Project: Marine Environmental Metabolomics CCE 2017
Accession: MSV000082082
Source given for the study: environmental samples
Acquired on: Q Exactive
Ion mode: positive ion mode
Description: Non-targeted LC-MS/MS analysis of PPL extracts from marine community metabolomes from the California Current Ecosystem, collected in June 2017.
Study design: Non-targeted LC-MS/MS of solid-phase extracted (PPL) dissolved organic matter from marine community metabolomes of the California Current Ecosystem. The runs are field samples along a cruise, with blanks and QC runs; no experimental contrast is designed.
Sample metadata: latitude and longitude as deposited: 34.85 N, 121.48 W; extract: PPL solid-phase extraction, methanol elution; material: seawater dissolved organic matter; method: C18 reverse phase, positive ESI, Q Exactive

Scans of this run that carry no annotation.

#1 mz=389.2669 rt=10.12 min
389.2709 999
121.1013 85
119.0857 74
357.2061 65
171.1169 63
109.1013 61
297.1483 61
109.0649 58
95.0858 57
371.2226 55
133.1016 55
105.0702 55
353.2116 54
353.1730 54
135.0807 53
311.1979 52
157.1013 52
357.1690 45
339.1948 32
131.0855 32
173.0965 31
159.1172 30

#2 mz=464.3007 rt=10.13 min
446.2907 999
428.2805 878
109.1013 599
464.3008 564
185.1327 506
121.1016 485
151.1118 435
135.1169 427
171.1167 406
107.0856 399
159.1170 385
95.0856 345
106.0498 322
147.1169 297
145.1011 294
133.1015 290
173.1326 287
161.1326 248
93.0699 246
346.2383 238
135.0805 235
214.1436 224

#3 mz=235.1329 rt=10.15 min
217.1228 999
235.1332 377
175.0756 135
175.1120 112
175.1483 97
119.0857 83
179.0707 77
133.1013 69
147.1172 62
95.0856 61
189.1281 60
161.1328 57
105.0700 57
147.0807 53
188.0834 51
189.1633 41
121.1011 39
133.0651 39
161.0964 36
107.0859 35
217.1584 35
137.0962 32

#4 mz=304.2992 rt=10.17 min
304.2997 999
91.0543 414
212.2375 238

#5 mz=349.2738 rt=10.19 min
85.1014 999
331.2638 307
145.1014 304
301.2520 303
109.1013 277
159.1170 276
95.0857 265
107.0857 244
119.0854 236
133.1012 223
157.1024 221
121.1012 213
187.1487 204
185.1330 197
317.1738 195
81.0702 195
173.1325 187
197.1326 185
131.0858 181
313.2532 179
271.1696 177
93.0700 175

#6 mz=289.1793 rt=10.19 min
289.1788 999
229.1588 210
109.0650 207
173.0966 175
159.1169 171
201.1271 157
187.1123 157
271.1686 148
229.1229 133
257.1536 132
107.0855 131
121.1013 121
215.1429 119
173.1325 115
133.1013 115
119.0857 109
147.1172 108
145.1014 103
187.1477 101
109.1013 97
123.0803 94
157.1018 92

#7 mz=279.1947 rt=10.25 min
247.1694 999
219.1747 523
229.1589 291
201.1639 179
159.1170 163
145.1013 154
189.1275 99
279.1966 92
211.1485 77
95.0856 61
187.1122 60
163.1119 59
191.1065 58
187.1483 57
173.1327 57
119.0857 55
131.0855 52
149.0961 52
107.0857 47
205.1226 44
179.1066 42
133.1015 42

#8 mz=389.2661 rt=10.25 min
389.2680 999
107.0854 105
93.0700 102
371.2211 100
95.0855 97
145.1017 92
357.2061 90
329.1742 89
121.1011 88
119.0856 87
149.0965 87
297.1478 83
159.1172 83
357.1684 70
81.0698 63
311.1973 63
227.1432 50
133.1012 50
269.1540 48
329.2102 47
353.1727 47
157.1009 45

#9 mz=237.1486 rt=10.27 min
219.1383 999
237.1465 259
107.0855 158
121.1012 127
163.1119 124
219.1743 105
135.1170 104
95.0855 101
135.0806 97
109.1011 91
81.0701 80
191.1793 80
105.0701 76
149.0960 71
93.0701 48
177.1275 47
172.9773 47
159.1167 43
191.1432 43
177.1643 41
173.1327 39
121.0654 39

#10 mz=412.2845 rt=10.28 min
412.2863 999
96.0809 344
112.0756 253
126.0911 182
394.2766 169
95.0855 91
371.2212 91
171.1171 74
81.0701 70
371.1710 68
183.1176 67
133.1017 66
109.1012 64
173.1321 62
93.0702 58
229.1948 57
123.0806 56
91.0544 55
145.1013 55
109.0652 54
283.2031 54
161.1327 51

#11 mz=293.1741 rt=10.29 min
219.1382 999
293.1742 135
261.1476 98
275.2003 86
119.0856 80
177.0915 76
107.0856 76
233.1541 71
201.1278 70
121.1014 70
85.0651 67
95.0858 67
159.1171 65
135.0806 64
109.1013 59
123.0807 59
145.1014 59
275.1653 58
173.1329 55
81.0702 54
187.1116 54
215.1804 53

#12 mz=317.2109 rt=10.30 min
317.2108 999
299.2001 339
257.1539 265
95.0857 236
271.2050 233
119.0858 231
107.0858 229
243.1396 208
285.1477 199
239.1436 197
197.1324 192
205.1013 189
81.0701 175
159.1171 174
220.1252 171
131.0857 168
133.1013 166
225.1275 163
145.1013 163
285.1845 161
105.0699 154
169.1021 153

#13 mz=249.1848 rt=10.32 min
249.1850 999
193.1225 442
189.1275 114
133.1010 105
189.1641 100
119.0853 89
147.1168 83
161.1322 76
137.0595 72
95.0856 70
175.1115 66
171.1174 61
161.0960 60
179.1061 40
81.0702 40
217.1220 39
105.0699 39
107.0855 36
189.0902 34
145.1012 34
203.1432 33
231.1383 29

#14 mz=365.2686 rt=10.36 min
173.1326 999
85.1013 986
119.0856 581
185.1327 380
107.0857 377
95.0857 345
121.1012 340
197.1326 330
81.0700 324
133.1013 324
145.1015 318
329.2491 300
109.1013 285
93.0700 274
157.1012 266
187.1482 259
131.0858 257
171.1169 253
159.1170 230
143.0858 228
209.1320 225
189.1275 224

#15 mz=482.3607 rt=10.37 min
104.1071 999
482.3613 191
184.0736 145
86.0966 98
125.0000 52

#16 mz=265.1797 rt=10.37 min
233.1539 999
109.1013 489
123.1169 151
151.0756 135
177.0912 112
215.1434 107
95.0856 96
189.1639 89
187.1484 81
119.0857 75
133.1012 75
105.0700 61
81.0700 58
165.0914 48
191.1070 46
147.1169 44
145.1013 41
107.0857 37
149.0601 37
163.0755 37
153.0908 35
205.1592 33

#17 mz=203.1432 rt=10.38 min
203.1434 999
185.1327 291
170.1092 109
157.1014 54
119.0857 26
161.1326 25
159.1170 12
143.0858 10
133.1012 10
161.0963 9

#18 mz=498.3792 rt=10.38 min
102.0551 999
170.1178 577
186.1492 295
279.2317 256
128.1436 217
498.3798 159
154.1232 150
311.2572 127
120.0656 116
169.1226 84
338.2328 84
109.1013 70
81.0701 67
280.2270 62
95.0855 55
124.1121 53
188.1277 52
127.1119 49
125.0960 48
107.0858 45
135.0805 44
153.0912 42

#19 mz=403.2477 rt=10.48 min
133.1013 999
95.0856 707
161.1326 470
169.0863 333
403.2472 270
105.0701 242
137.0963 214
119.0856 202
151.0755 190
149.0961 179
109.1014 172
385.2381 167
195.1016 164
107.0856 147
131.0856 145
123.0804 144
177.0912 141
79.0544 104
91.0543 97
125.0596 96
93.0699 94
121.1013 93

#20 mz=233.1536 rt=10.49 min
109.0286 999
233.1540 859
123.1169 53
151.1119 40
111.0442 37
215.1432 31

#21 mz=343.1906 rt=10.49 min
241.1226 999
311.1639 954
129.0547 888
343.1884 204
101.0597 154
163.0756 113
105.0336 61
95.0855 52
283.1690 49
107.0858 41
133.1013 41
81.0702 41
237.1274 39

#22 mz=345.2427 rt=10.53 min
97.1013 999
345.2427 954
159.1171 649
95.0856 398
313.1786 389
201.1283 374
327.2319 372
93.0701 365
109.1012 352
285.1841 340
107.0855 335
183.1170 335
171.1168 317
105.0701 297
173.1325 289
157.1015 282
133.1014 259
185.1326 240
119.0859 236
211.1475 223
271.1693 222
131.0859 217

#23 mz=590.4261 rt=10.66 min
89.0598 999
133.0861 751
291.2314 405
121.0648 286
177.1124 268
247.2058 258
85.1015 227
165.0911 186
573.3995 172
87.0443 146
147.0804 102
447.2568 85
335.2581 84
149.0963 82
163.1120 81
209.1178 72
131.0703 67
93.0698 45
235.1318 41

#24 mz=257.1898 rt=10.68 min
173.1327 999
257.1901 526
131.0857 471
135.1169 434
133.1013 382
145.1013 321
215.1798 235
123.0805 210
105.0700 200
161.1327 195
171.1170 179
201.1275 169
95.0856 164
159.1170 159
107.0856 133
187.1483 126
125.0963 125
183.1171 108
119.0857 103
157.1014 95
229.1952 91
121.1013 86

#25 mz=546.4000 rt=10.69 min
89.0599 999
133.0861 792
291.2318 448
121.0650 400
247.2057 298
529.3746 280
165.0915 255
177.1125 230
85.1013 230
147.0804 157
403.2328 148
209.1174 119
149.0960 106
87.0441 106
144.0656 89
335.2575 82
447.3476 81
135.0806 70
163.1120 62
190.0708 60
93.0699 59
130.0500 32

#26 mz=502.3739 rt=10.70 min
89.0598 999
133.0861 671
121.0649 569
359.2067 473
165.0912 434
291.2321 433
247.2057 283
85.1014 239
485.3480 226
177.1128 204
147.0805 143
209.1169 132
163.1122 83
93.0701 78
149.0965 77
87.0441 77
135.0806 76
447.3469 59
335.2566 33
271.1541 31

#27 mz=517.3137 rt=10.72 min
517.3095 999
121.1011 117
109.1012 103
119.0859 90
123.0806 77
95.0854 74
161.0956 74
481.2495 74
149.0962 73
187.1112 73
81.0701 71
147.0798 65
343.1178 65
481.2971 65
123.1169 64
107.0854 64
173.1323 59
133.1018 58
445.2846 58
131.0851 57
101.0710 54
213.0181 51

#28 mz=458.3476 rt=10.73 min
315.1798 999
121.0648 976
89.0598 887
133.0860 818
165.0910 732
85.1014 329
291.2317 298
209.1176 278
441.3210 222
149.0963 201
93.0700 196
147.0809 189
247.2054 92
109.1012 87
135.0806 84
95.0856 74
177.1125 73
145.1012 73
222.0408 70
135.1177 69
163.1124 60
91.0542 50

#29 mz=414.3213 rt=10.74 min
271.1539 999
121.0649 745
89.0598 601
165.0914 442
133.0859 246
85.1013 194
396.4204 179
209.1176 153
95.0855 70
93.0698 68
81.0702 68
297.2982 66
397.2946 60
177.1126 52
147.0806 51
109.1013 48
183.1023 42
107.0855 38
133.1011 37
91.0541 36
152.8061 35
97.1010 34

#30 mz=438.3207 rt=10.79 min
420.3112 999
438.3224 532
402.3007 461
343.2646 436
318.2785 384
161.1325 347
283.2419 333
378.3001 289
135.1167 254
95.0856 253
133.1014 246
153.1276 245
81.0702 242
121.1012 234
361.2749 234
149.0962 232
159.1172 231
107.0857 225
109.1013 220
325.2522 217
89.0599 199
147.1168 194

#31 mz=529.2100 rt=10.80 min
457.2565 999
493.2313 285

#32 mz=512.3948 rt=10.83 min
170.1177 999
142.1592 925
202.1438 263
172.1334 206
279.2315 155
512.3975 150
233.2267 142
294.2426 140
107.0856 136
311.2584 128
186.1492 119
125.0963 116
95.0857 115
121.1013 112
326.2689 111
153.0910 104
135.1170 101
83.0857 98
97.1013 95
135.0804 93
81.0702 84
140.1070 74

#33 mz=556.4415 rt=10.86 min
89.0598 999
133.0862 575
177.1124 230
85.1013 197
539.4108 86
447.3457 80
87.0442 70
90.0554 68
97.1010 66
83.0861 57
257.2475 57
371.2280 55
483.9984 53
107.0857 52
354.6759 50
117.0911 46
105.0699 44
101.9126 39
81.0698 37
78.9651 37

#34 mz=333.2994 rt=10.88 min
89.0598 999
85.1014 600
151.0967 599
133.0861 203
107.0704 72
99.1170 32

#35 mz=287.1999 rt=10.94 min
287.2003 999
191.1431 122
123.0811 99
135.1167 89
135.0802 87
269.1899 84
119.0854 77
157.1016 66
95.0856 63
123.1166 61
265.0044 59
95.0492 59
125.0406 56
81.0706 55

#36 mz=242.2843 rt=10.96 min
242.2845 999
85.1013 110

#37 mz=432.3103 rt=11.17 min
414.3007 999
432.3109 754
396.2894 208
147.0804 174
109.1014 138
133.1012 134
121.1012 118
192.1385 113
179.1433 112
151.1124 104
98.0965 104
149.1329 103
149.0961 99
107.0855 94
95.0491 92
119.0859 92
135.1173 87
95.0857 82
83.0493 74
189.1638 73
213.1641 70
81.0701 69

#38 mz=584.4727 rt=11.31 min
89.0598 999
133.0860 605
177.1124 232
85.1017 153
567.4492 71
371.2274 53
97.1018 46
560.1965 40
192.1965 38
326.1786 37
219.7909 37
285.2815 34
83.0859 30

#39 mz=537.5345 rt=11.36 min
282.2789 999
281.2950 303
299.3051 214
537.5361 67

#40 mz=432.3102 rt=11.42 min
414.3008 999
432.3112 569
396.2903 274
109.1013 214
149.1326 196
121.1014 134
119.0857 128
147.0809 115
151.1120 115
107.0856 100
133.1013 96
99.0805 94
113.0600 87
291.2320 84
95.0858 83
98.0965 82
273.2214 77
95.0492 76
93.0699 76
149.0962 73
163.1116 72
159.1169 69

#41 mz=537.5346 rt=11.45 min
282.2790 999
281.2949 293
299.3054 207
537.5351 61

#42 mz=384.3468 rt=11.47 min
338.3419 999
321.3150 318
97.1012 310
303.3051 248
83.0857 242
95.0857 200
135.1170 160
111.1168 150
81.0700 130
109.1013 121
121.1013 120
114.0914 119
111.0806 102
107.0855 97
100.0759 86
149.1324 85
93.0700 79
85.1013 50
123.1168 48
177.1635 47
97.0648 45
163.1480 45

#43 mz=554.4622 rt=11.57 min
89.0598 999
133.0859 564
177.1125 192
85.1014 167
327.2007 121
537.4367 111
299.2951 70
90.0550 59
83.0858 37
343.3207 34
97.1012 32

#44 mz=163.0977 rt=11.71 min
122.0715 999
163.0981 924
81.0450 375
82.0528 356
136.0872 329
123.0792 317
140.0820 314
95.0605 109
98.0716 73
97.0760 61
120.0560 44
79.0293 43
121.0763 42

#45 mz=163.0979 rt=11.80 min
122.0715 999
163.0981 801
81.0450 391
82.0528 360
136.0872 299
123.0793 274
140.0820 244
95.0605 97
98.0714 68
97.0763 60
79.0293 48
121.0761 33

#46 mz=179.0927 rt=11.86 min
137.0824 999
95.0605 249
179.0931 162
120.0558 71
96.0557 38
161.0825 30

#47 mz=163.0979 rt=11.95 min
122.0715 999
163.0982 883
81.0450 405
82.0528 346
136.0871 334
123.0792 333
140.0820 218
95.0605 106
98.0715 64
97.0763 57
79.0294 48
120.0558 30

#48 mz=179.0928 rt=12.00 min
137.0825 999
95.0606 222
179.0932 164
120.0560 67
96.0557 39
138.0665 36
110.0716 36
161.0828 35

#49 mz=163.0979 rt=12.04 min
122.0715 999
163.0981 818
82.0528 369
136.0871 359
81.0450 355
123.0792 330
140.0820 235
95.0605 107
97.0762 75
98.0715 60
79.0293 48
121.0762 39

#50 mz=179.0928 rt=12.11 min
137.0825 999
95.0606 239
179.0932 200
120.0559 61
110.0715 40
161.0826 33
96.0559 31

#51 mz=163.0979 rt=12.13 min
122.0715 999
163.0982 812
81.0450 393
82.0528 361
136.0872 350
123.0793 340
140.0821 230
95.0606 110
98.0715 58
79.0294 53
97.0763 50
121.0762 39
120.0557 31

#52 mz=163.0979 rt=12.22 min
122.0715 999
163.0982 830
81.0450 391
82.0528 381
136.0872 360
123.0793 304
140.0821 255
95.0606 110
98.0715 72
97.0763 57
79.0294 48
99.0554 31
121.0760 31

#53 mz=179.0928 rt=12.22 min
137.0825 999
95.0606 250
179.0932 155
120.0560 54
161.0826 45
96.0559 42

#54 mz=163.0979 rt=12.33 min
122.0716 999
163.0982 896
81.0450 403
136.0872 366
82.0528 350
123.0793 339
140.0820 274
95.0605 115
98.0715 66
97.0762 54
79.0293 48
120.0557 37
121.0762 30

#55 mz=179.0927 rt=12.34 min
137.0824 999
95.0605 261
179.0931 172
120.0558 67
161.0826 44
110.0713 38
96.0557 31

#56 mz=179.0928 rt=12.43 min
137.0824 999
95.0605 243
179.0931 157
120.0558 65
110.0715 44
138.0662 40
96.0559 40
161.0830 36

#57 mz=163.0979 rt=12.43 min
122.0715 999
163.0981 790
136.0872 361
81.0450 338
82.0528 325
140.0820 287
123.0792 271
95.0605 105
98.0715 68
97.0763 64
79.0295 49
121.0760 33

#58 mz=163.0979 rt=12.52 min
122.0715 999
163.0981 884
82.0528 420
81.0450 409
136.0872 401
123.0793 365
140.0821 267
95.0605 121
98.0714 67
97.0761 59
79.0294 41

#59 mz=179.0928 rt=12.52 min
137.0824 999
95.0605 218
179.0931 159
120.0558 53
161.0828 37
110.0713 35
96.0557 34

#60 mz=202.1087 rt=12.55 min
161.0826 999
202.1090 162
120.0559 155
179.0930 147
93.0450 54
79.0293 39
121.0639 37

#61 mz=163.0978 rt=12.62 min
122.0715 999
163.0981 868
136.0872 371
81.0450 371
82.0528 335
123.0793 296
140.0820 213
95.0606 108
98.0715 68
97.0761 60
79.0294 42
121.0761 39
120.0559 33

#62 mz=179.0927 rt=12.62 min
137.0825 999
95.0605 225
179.0934 185
120.0559 64
161.0824 40
96.0558 32

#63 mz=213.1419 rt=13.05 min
213.1423 999
145.0431 349
195.1316 200
129.0481 189
197.1110 102
179.1003 71
131.0272 52
147.0224 26
